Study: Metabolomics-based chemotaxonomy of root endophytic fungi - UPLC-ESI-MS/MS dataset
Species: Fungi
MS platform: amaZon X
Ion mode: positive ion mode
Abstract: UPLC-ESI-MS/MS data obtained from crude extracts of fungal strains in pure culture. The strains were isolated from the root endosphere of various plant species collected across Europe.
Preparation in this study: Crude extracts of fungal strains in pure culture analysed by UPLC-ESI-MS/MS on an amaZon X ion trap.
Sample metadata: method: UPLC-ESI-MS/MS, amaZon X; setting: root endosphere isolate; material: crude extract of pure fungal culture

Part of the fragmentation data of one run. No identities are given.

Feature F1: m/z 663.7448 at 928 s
495.2648 <25> 496.2585 <16> 497.2829 <4>
551.2805 <81> 552.2920 <33> 553.2523 <4>
607.3226 <100> 608.2659 <29>

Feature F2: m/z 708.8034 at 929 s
607.2988 <31> 608.3158 <19> 663.3911 <100>
664.3572 <35>

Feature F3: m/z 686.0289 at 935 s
233.1507 <62> 405.1900 <75> 429.0102 <67>
441.2202 <44> 464.8748 <52> 479.4330 <60>
481.1805 <44> 493.2769 <85> 509.4073 <38>
515.3117 <100> 516.3118 <63> 614.4070 <40>
615.3986 <49> 616.4570 <68> 651.3998 <42>
667.4871 <56> 668.3716 <70> 683.4542 <51>

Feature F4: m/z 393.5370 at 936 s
181.0610 <8> 193.0867 <8> 195.1269 <16>
199.0816 <8> 211.1752 <10> 227.0992 <7>
249.1821 <7> 252.1080 <8> 267.1559 <29>
268.1520 <100> 269.1346 <45> 270.2125 <12>
297.2305 <8> 323.2603 <13> 335.2761 <26>
375.3398 <24> 376.1494 <9> 377.2447 <32>

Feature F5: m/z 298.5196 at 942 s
129.1146 <20> 140.1467 <24> 179.9951 <23>
189.1154 <41> 203.1781 <26> 207.0838 <27>
229.2719 <36> 234.9281 <65> 245.1468 <16>
256.2406 <41> 261.0226 <16> 263.0222 <46>
268.3294 <24> 279.1603 <100> 279.7873 <46>
280.0882 <60> 281.0242 <73> 281.2634 <28>

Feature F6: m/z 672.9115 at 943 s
233.1197 <55> 291.1510 <36> 407.1179 <38>
423.7281 <31> 465.3002 <38> 473.3669 <43>
507.5851 <31> 531.8163 <37> 535.3411 <30>
581.0340 <34> 589.2838 <34> 637.1373 <100>
653.4203 <41> 654.1538 <41> 654.4630 <58>
655.4187 <60> 656.3760 <31> 660.4020 <50>

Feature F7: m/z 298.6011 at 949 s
134.0837 <10> 147.0844 <14> 177.0845 <13>
180.0531 <12> 203.2090 <15> 230.9908 <13>
240.0519 <9> 241.9283 <29> 243.0843 <14>
250.7714 <11> 252.7801 <33> 261.0535 <21>
270.0215 <18> 278.8998 <14> 279.1782 <33>
280.1707 <100> 280.3126 <33> 281.0844 <13>

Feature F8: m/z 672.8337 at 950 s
233.0843 <25> 281.3119 <14> 309.1485 <15>
368.2406 <12> 369.1414 <12> 393.3075 <17>
398.3328 <12> 415.3980 <15> 459.2356 <27>
509.4028 <17> 593.3320 <15> 637.3231 <12>
638.4742 <13> 643.6841 <12> 653.3808 <15>
654.3726 <100> 655.4027 <33> 660.3484 <12>

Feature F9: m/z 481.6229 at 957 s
283.1145 <18> 325.2583 <16> 355.1726 <100>
356.1926 <22> 453.1923 <4> 465.2769 <33>
466.2657 <5>

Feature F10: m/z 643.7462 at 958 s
233.1318 <52> 291.0666 <17> 309.2743 <100>
310.2610 <22> 349.2103 <19> 367.1737 <16>
369.2214 <14> 389.2284 <21> 445.2053 <16>
483.2921 <16> 616.4290 <18> 625.2918 <16>
626.3526 <16> 627.3788 <17> 631.1990 <14>
631.5089 <56> 631.9335 <27> 632.2616 <18>

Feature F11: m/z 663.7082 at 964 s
495.2526 <25> 496.3000 <16> 551.2763 <78>
552.2725 <36> 553.3234 <5> 607.3224 <100>
608.3375 <32> 651.1902 <4>

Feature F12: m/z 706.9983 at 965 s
234.0064 <17> 323.2674 <19> 377.2399 <34>
411.2295 <20> 498.2907 <23> 500.8998 <16>
551.2966 <34> 556.2765 <30> 563.5042 <54>
564.4187 <73> 566.4036 <17> 607.3234 <100>
637.1913 <22> 642.8973 <20> 643.3979 <16>
663.3607 <87> 689.3019 <23> 690.3533 <19>

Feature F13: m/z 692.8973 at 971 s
203.1631 <7> 211.0071 <5> 323.2726 <19>
381.2153 <18> 399.2184 <9> 406.2616 <5>
413.2670 <34> 414.3845 <6> 423.2805 <7>
571.4327 <7> 614.3346 <6> 658.3317 <5>
661.3950 <100> 662.2792 <11> 662.4918 <30>
679.0554 <6> 679.9833 <7> 680.3832 <10>

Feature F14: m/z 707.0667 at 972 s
233.1483 <10> 269.2372 <13> 283.1906 <11>
377.3503 <58> 378.3413 <19> 393.2466 <16>
425.1956 <12> 495.2462 <10> 551.3641 <44>
563.4720 <59> 564.4713 <58> 565.3719 <17>
587.2767 <21> 607.3083 <100> 661.3742 <11>
661.5902 <12> 663.3668 <92> 704.4714 <14>

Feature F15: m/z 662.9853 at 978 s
233.1997 <7> 261.8201 <7> 291.2254 <11>
373.7040 <6> 407.3098 <6> 425.2783 <6>
464.7289 <6> 495.2415 <35> 496.2986 <22>
541.2518 <6> 551.2976 <100> 552.3175 <32>
607.3334 <65> 608.2906 <26> 619.2804 <6>
621.3713 <6> 650.9310 <17> 651.3382 <10>

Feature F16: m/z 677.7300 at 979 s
233.1635 <100> 290.9074 <63> 291.1637 <72>
349.2071 <64> 377.2718 <62> 409.2068 <66>
415.6934 <71> 425.3162 <59> 427.6501 <49>
464.7491 <63> 540.1505 <92> 541.2977 <55>
544.3627 <52> 633.3797 <63> 658.3828 <83>
659.2650 <69> 661.3011 <49> 666.1343 <83>

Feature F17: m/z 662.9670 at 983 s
233.1119 <30> 291.0734 <17> 298.8429 <9>
407.1355 <11> 425.2132 <9> 483.2286 <11>
495.2776 <33> 496.2651 <31> 543.3837 <9>
551.2703 <100> 552.2460 <29> 556.2770 <8>
569.3842 <8> 607.3026 <93> 608.2805 <15>
614.3675 <10> 616.4214 <9> 651.0364 <9>

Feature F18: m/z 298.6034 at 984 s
100.1349 <19> 165.0845 <36> 186.0843 <18>
194.9606 <32> 198.9595 <77> 203.1778 <22>
240.2718 <24> 244.1781 <53> 268.1780 <53>
269.2099 <53> 270.2726 <66> 275.7418 <27>
278.1793 <20> 279.0849 <28> 279.2754 <33>
280.1602 <100> 281.0922 <100> 282.1782 <73>

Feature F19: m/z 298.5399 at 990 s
103.0218 <25> 157.1775 <22> 174.9285 <28>
177.0844 <48> 179.9938 <99> 184.1773 <26>
186.1616 <71> 191.0842 <41> 199.1779 <28>
219.1776 <20> 245.2095 <74> 247.1156 <32>
252.8890 <23> 268.2436 <37> 279.0876 <24>
280.0090 <100> 281.1043 <40> 282.2095 <40>

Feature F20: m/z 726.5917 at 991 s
543.3467 <4> 547.4012 <5> 561.2405 <8>
663.2426 <7> 681.3929 <100> 682.3804 <32>

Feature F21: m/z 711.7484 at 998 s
233.2103 <95> 291.2460 <55> 308.1802 <29>
309.9288 <33> 367.0464 <42> 377.3126 <47>
401.4929 <32> 407.1985 <36> 447.2155 <30>
451.2626 <35> 465.1578 <37> 521.4320 <42>
562.2095 <28> 600.3453 <35> 634.3664 <51>
664.3377 <100> 665.3942 <67> 709.4498 <43>

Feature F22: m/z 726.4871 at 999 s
233.0763 <16> 291.1926 <13> 473.3983 <13>
487.3606 <11> 518.1619 <14> 519.7737 <14>
548.1362 <11> 569.4025 <11> 585.5061 <12>
614.2823 <28> 635.3820 <16> 675.4117 <13>
681.3085 <100> 681.5220 <13> 682.3391 <35>
683.4553 <11> 689.4529 <12> 690.5224 <12>

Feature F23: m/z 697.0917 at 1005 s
233.0909 <100> 291.0332 <61> 319.8981 <38>
357.4311 <42> 407.0995 <45> 425.2539 <53>
437.7833 <49> 465.0956 <42> 481.8176 <59>
483.1183 <45> 498.1053 <54> 549.1155 <39>
561.8346 <41> 599.1700 <57> 602.3271 <37>
679.5012 <56> 684.7691 <60> 685.0085 <42>

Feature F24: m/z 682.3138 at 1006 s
233.1345 <100> 291.2657 <32> 349.2363 <36>
407.1530 <41> 425.2627 <53> 444.8093 <42>
465.2705 <44> 482.2242 <37> 539.9968 <32>
598.4001 <44> 600.0558 <44> 606.2497 <50>
621.4308 <39> 636.1165 <33> 670.2369 <71>
672.3682 <33> 674.3502 <45> 680.5460 <44>

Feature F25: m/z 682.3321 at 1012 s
233.1906 <100> 270.2637 <32> 291.1710 <47>
328.3977 <32> 328.7993 <43> 349.1190 <39>
447.2971 <37> 447.8956 <42> 481.7334 <41>
484.3329 <42> 523.3158 <34> 541.2122 <45>
563.2574 <36> 568.8070 <32> 656.5029 <39>
657.3438 <40> 658.4186 <32> 674.4005 <50>

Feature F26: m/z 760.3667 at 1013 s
232.9025 <47> 270.1157 <50> 291.0828 <61>
325.0675 <48> 350.1940 <53> 425.4105 <83>
427.2293 <60> 429.0756 <87> 430.0675 <54>
503.1456 <74> 505.0059 <57> 511.4911 <100>
529.2725 <53> 658.9812 <62> 672.3979 <52>
676.3691 <53> 725.4597 <79> 734.4592 <78>

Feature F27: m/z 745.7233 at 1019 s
233.1352 <100> 292.1356 <61> 349.2093 <75>
422.9531 <53> 425.1472 <75> 441.2631 <73>
463.2418 <56> 499.4146 <57> 533.2722 <64>
585.3275 <99> 615.3124 <85> 632.3301 <72>
650.8041 <63> 672.6134 <72> 674.4567 <71>
689.3666 <53> 720.4149 <69> 725.4980 <73>

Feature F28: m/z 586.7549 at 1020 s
474.3131 <72> 475.2975 <29> 476.3426 <4>
530.3395 <100> 531.3326 <32> 532.3574 <4>

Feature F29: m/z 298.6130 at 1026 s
107.0845 <23> 112.9000 <33> 133.1261 <25>
144.9595 <24> 175.1775 <16> 180.0640 <100>
190.8995 <14> 192.1459 <16> 195.0530 <19>
206.8656 <25> 226.9601 <18> 236.8067 <34>
255.2094 <26> 266.1466 <19> 278.9644 <17>
279.1495 <25> 280.1041 <97> 282.3341 <29>

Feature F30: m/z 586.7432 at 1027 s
281.2325 <24> 283.2433 <30> 371.1730 <5>
372.2451 <9> 473.2328 <5> 474.2982 <70>
475.3258 <25> 476.3112 <7> 530.3163 <100>
531.3038 <25> 568.3783 <15> 569.2336 <9>
570.3278 <6>

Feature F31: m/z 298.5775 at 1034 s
100.0498 <28> 133.0217 <23> 177.1224 <15>
179.8327 <14> 195.0524 <11> 209.1156 <57>
235.1465 <33> 244.2402 <17> 253.1862 <71>
253.2867 <21> 254.8656 <23> 267.9915 <33>
268.2535 <15> 278.1776 <14> 280.0594 <100>
280.1941 <56> 281.1303 <50> 282.3032 <17>

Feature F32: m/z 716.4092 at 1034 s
233.1447 <100> 348.8770 <35> 407.2684 <47>
408.3675 <30> 425.4071 <29> 451.0589 <40>
498.1679 <41> 503.2714 <38> 504.2414 <33>
545.3503 <32> 619.4687 <34> 626.2751 <29>
665.4459 <33> 672.3222 <32> 675.4457 <30>
679.4420 <37> 693.3663 <41> 703.9194 <66>

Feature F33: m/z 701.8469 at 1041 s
233.0864 <100> 290.9974 <54> 309.2414 <29>
407.2032 <26> 425.2232 <37> 445.2577 <26>
483.2984 <31> 503.2289 <38> 540.2606 <28>
540.7734 <27> 541.1609 <34> 621.3318 <49>
657.4086 <29> 665.3746 <31> 674.4062 <29>
679.4468 <26> 682.4741 <63> 685.4498 <33>

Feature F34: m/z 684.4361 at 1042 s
268.9482 <5> 355.0567 <21> 355.9933 <5>
357.0908 <4> 358.9762 <8> 429.0264 <100>
430.0187 <36> 430.9982 <9>

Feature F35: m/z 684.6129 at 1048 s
268.9481 <5> 355.0110 <18> 358.8925 <4>
360.1806 <5> 429.0334 <100> 430.0590 <20>
430.9935 <14> 444.9568 <4>

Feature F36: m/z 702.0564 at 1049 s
233.0914 <87> 291.0963 <100> 307.2003 <34>
309.2950 <44> 355.0611 <31> 371.0846 <36>
445.0645 <47> 465.3337 <42> 482.2217 <48>
616.2905 <47> 621.3721 <40> 635.2773 <42>
657.3229 <32> 683.5632 <41> 684.6036 <50>
688.9430 <49> 689.6136 <91> 691.0173 <43>

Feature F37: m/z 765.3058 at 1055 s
233.1095 <68> 291.1417 <65> 311.7708 <54>
349.2563 <60> 371.1193 <52> 372.0771 <49>
406.4134 <68> 423.7033 <47> 441.2921 <62>
491.4521 <64> 498.3964 <58> 557.3278 <77>
606.3033 <80> 664.4074 <67> 690.4421 <73>
730.3989 <86> 748.4216 <100> 749.3407 <52>

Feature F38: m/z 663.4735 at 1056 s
495.2682 <30> 496.2858 <20> 543.3010 <5>
551.2828 <100> 552.2869 <31> 607.3270 <92>
608.2913 <26>

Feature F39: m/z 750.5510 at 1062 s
233.1082 <15> 309.1136 <6> 423.7414 <8>
465.3218 <7> 481.9596 <10> 592.3402 <12>
614.4512 <9> 665.6790 <6> 679.5305 <7>
705.6139 <8> 709.3204 <100> 710.3480 <26>
714.4751 <10> 715.2952 <7> 731.2141 <8>
732.4776 <13> 732.9528 <8> 738.3701 <12>

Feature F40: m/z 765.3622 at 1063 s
233.1396 <49> 424.3243 <39> 424.9121 <45>
465.2394 <42> 467.3244 <69> 491.3665 <100>
492.3849 <88> 575.4855 <50> 663.4474 <38>
664.3245 <100> 672.4053 <38> 716.2832 <37>
718.3642 <47> 733.4657 <38> 746.5424 <67>
747.4456 <36> 748.4783 <88> 759.7739 <37>

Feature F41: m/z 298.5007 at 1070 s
153.1458 <22> 167.1490 <27> 180.0533 <22>
219.2406 <37> 239.0530 <23> 241.1778 <18>
256.2656 <18> 260.8656 <23> 262.9285 <25>
268.7719 <25> 269.2106 <17> 275.8028 <20>
278.1778 <21> 278.9150 <50> 279.1887 <46>
280.0744 <100> 280.2524 <35> 296.9228 <18>

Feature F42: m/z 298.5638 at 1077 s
131.0837 <6> 132.9445 <11> 162.8807 <8>
180.0521 <54> 181.1786 <7> 213.2091 <7>
237.2144 <6> 243.1951 <7> 252.8615 <7>
255.7623 <7> 257.8579 <9> 276.8857 <10>
279.1937 <11> 279.7243 <23> 280.1426 <100>
281.0516 <12> 282.8969 <9> 291.9036 <7>

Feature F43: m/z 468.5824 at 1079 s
283.1426 <25> 300.2364 <14> 328.1720 <20>
337.1647 <24> 339.0724 <20> 403.2218 <9>
419.3614 <9> 426.0921 <10> 426.6841 <9>
427.1538 <13> 432.7848 <14> 434.2542 <10>
449.3677 <10> 450.1995 <16> 450.4377 <19>
450.9204 <16> 451.3112 <100> 452.3106 <29>

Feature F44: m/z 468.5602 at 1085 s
171.0776 <8> 221.0237 <8> 283.1463 <25>
335.0737 <6> 337.0732 <11> 386.1810 <10>
398.2209 <9> 413.1375 <7> 422.7075 <8>
432.7422 <8> 433.0545 <7> 446.7916 <5>
448.3972 <9> 449.7725 <6> 450.3456 <25>
450.9858 <18> 451.2942 <100> 452.3885 <24>

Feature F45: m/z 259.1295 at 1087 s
100.0764 <15> 121.9607 <13> 139.1157 <9>
158.0436 <8> 173.9765 <100> 187.0843 <21>
200.1781 <8> 207.0843 <8> 228.0842 <8>
230.2065 <24> 233.7931 <31> 235.7732 <39>
238.9374 <12> 239.1017 <8> 240.0622 <43>
240.2700 <21> 241.2778 <20> 241.9043 <20>

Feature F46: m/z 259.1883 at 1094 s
173.9679 <99> 196.9909 <12> 200.1182 <29>
213.0061 <14> 216.9801 <25> 222.8031 <20>
230.8653 <13> 231.1049 <17> 233.8645 <10>
234.8740 <16> 235.7963 <100> 236.7869 <38>
239.0106 <20> 240.0001 <19> 240.2916 <18>
241.0781 <11> 241.8505 <56> 257.1469 <15>

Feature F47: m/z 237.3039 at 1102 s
108.0753 <7> 118.0602 <100> 150.0065 <5>
177.0460 <12> 177.9752 <4> 195.0574 <19>

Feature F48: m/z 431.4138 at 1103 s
179.0323 <26> 191.0789 <13> 203.1037 <36>
211.0573 <24> 310.1145 <10> 311.1738 <14>
330.7034 <18> 381.3083 <20> 385.1003 <15>
399.1714 <31> 400.2906 <14> 403.2024 <13>
413.2089 <47> 415.2095 <75> 417.1852 <100>
417.3387 <20> 418.2298 <43> 429.6778 <12>

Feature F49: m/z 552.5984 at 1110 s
359.9014 <15> 361.8528 <100> 490.2596 <9>
490.7841 <12> 491.3819 <15> 491.7200 <10>
491.9882 <15> 492.4825 <8> 492.7733 <10>
493.0507 <9> 494.2758 <8> 494.5685 <10>
494.8417 <9> 495.1330 <10> 496.0945 <7>
523.2166 <13> 523.6422 <17> 530.6403 <9>

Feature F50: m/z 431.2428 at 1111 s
133.0843 <14> 147.1123 <12> 179.0281 <18>
191.0494 <22> 211.0350 <21> 217.0580 <12>
310.1331 <27> 311.2582 <8> 330.7654 <9>
366.0881 <9> 381.1767 <21> 399.1722 <34>
409.0147 <14> 412.1503 <12> 413.2073 <30>
415.2028 <52> 417.2350 <100> 418.1702 <30>

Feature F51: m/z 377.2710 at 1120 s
157.1002 <22> 159.0794 <15> 171.1356 <18>
177.0466 <7> 195.1019 <12> 197.1209 <16>
209.0929 <8> 211.0505 <8> 249.1285 <20>
250.0800 <8> 251.1363 <100> 252.1432 <25>
253.1404 <12> 277.2047 <10> 291.2256 <12>
293.1065 <19> 359.0975 <7> 361.2188 <13>

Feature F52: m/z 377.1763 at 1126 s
157.0305 <12> 159.1057 <18> 171.1428 <16>
183.0817 <8> 195.1881 <14> 197.1460 <16>
224.1300 <12> 225.1592 <7> 235.1047 <8>
249.0961 <13> 250.0310 <8> 251.1294 <100>
252.1608 <21> 253.1694 <11> 293.1610 <8>
332.9238 <8> 347.8834 <12> 361.2461 <15>

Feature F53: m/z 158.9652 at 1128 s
115.0691 <32> 135.9590 <10> 141.8861 <34>
142.0938 <8> 147.9583 <9> 149.0532 <69>
149.9392 <100>

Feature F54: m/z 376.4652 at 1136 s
157.1540 <20> 159.1438 <21> 171.0763 <19>
183.0328 <9> 195.1036 <8> 197.0966 <15>
223.1710 <10> 249.1620 <23> 250.0959 <19>
251.1222 <100> 252.1841 <25> 253.1116 <11>
277.1497 <8> 293.1592 <10> 333.9876 <9>
336.0245 <8> 361.2462 <12> 366.0554 <6>

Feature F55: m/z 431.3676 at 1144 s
119.0734 <9> 133.0923 <8> 179.1419 <16>
191.0322 <18> 203.1394 <44> 211.0057 <19>
378.9470 <6> 381.1536 <24> 399.0288 <16>
399.2241 <45> 400.1633 <12> 412.6852 <9>
413.2140 <26> 417.2045 <100> 418.2768 <35>
419.2481 <7> 421.7726 <8> 428.1948 <9>

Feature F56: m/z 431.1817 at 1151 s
147.0547 <19> 161.0978 <22> 179.0707 <31>
191.0310 <14> 203.1248 <47> 211.0225 <24>
211.1788 <17> 381.1910 <41> 382.0566 <10>
385.3021 <11> 399.1740 <61> 409.9858 <11>
413.2653 <28> 414.3036 <21> 415.2587 <21>
417.1799 <100> 418.2012 <35> 428.0237 <24>

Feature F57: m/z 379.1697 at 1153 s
136.1484 <16> 145.0695 <23> 155.0749 <14>
157.1447 <20> 159.1180 <68> 170.9533 <23>
185.1142 <16> 197.0752 <16> 199.1528 <22>
201.2192 <14> 211.0518 <16> 213.0721 <23>
251.1572 <24> 253.1614 <100> 281.1212 <13>
293.1297 <14> 295.2073 <43> 309.2383 <53>

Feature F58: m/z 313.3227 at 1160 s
107.0514 <10> 108.9985 <31> 111.0607 <12>
137.0808 <69> 149.0921 <39> 151.1469 <25>
167.2094 <20> 168.8659 <20> 211.1784 <15>
219.1415 <14> 228.9173 <20> 239.2060 <95>
252.2713 <13> 257.2310 <100> 283.7408 <15>
296.2084 <36> 302.9282 <13> 311.7104 <10>

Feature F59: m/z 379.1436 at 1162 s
145.0784 <49> 157.0609 <31> 159.0443 <45>
171.0907 <78> 175.2103 <32> 211.1404 <31>
213.1745 <45> 215.1451 <41> 229.2597 <35>
251.1546 <52> 253.1485 <94> 255.0917 <60>
293.2204 <85> 295.2452 <100> 298.2400 <45>
309.2223 <44> 310.1796 <30> 323.1248 <34>

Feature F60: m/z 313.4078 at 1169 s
123.1147 <100> 139.0949 <46> 148.0843 <49>
148.9591 <37> 157.0841 <34> 175.0531 <34>
200.0845 <57> 227.2083 <50> 253.0532 <39>
253.2454 <48> 264.0532 <39> 267.2910 <35>
270.0222 <34> 270.9593 <36> 275.2745 <41>
277.2115 <59> 296.2035 <71> 299.9905 <45>
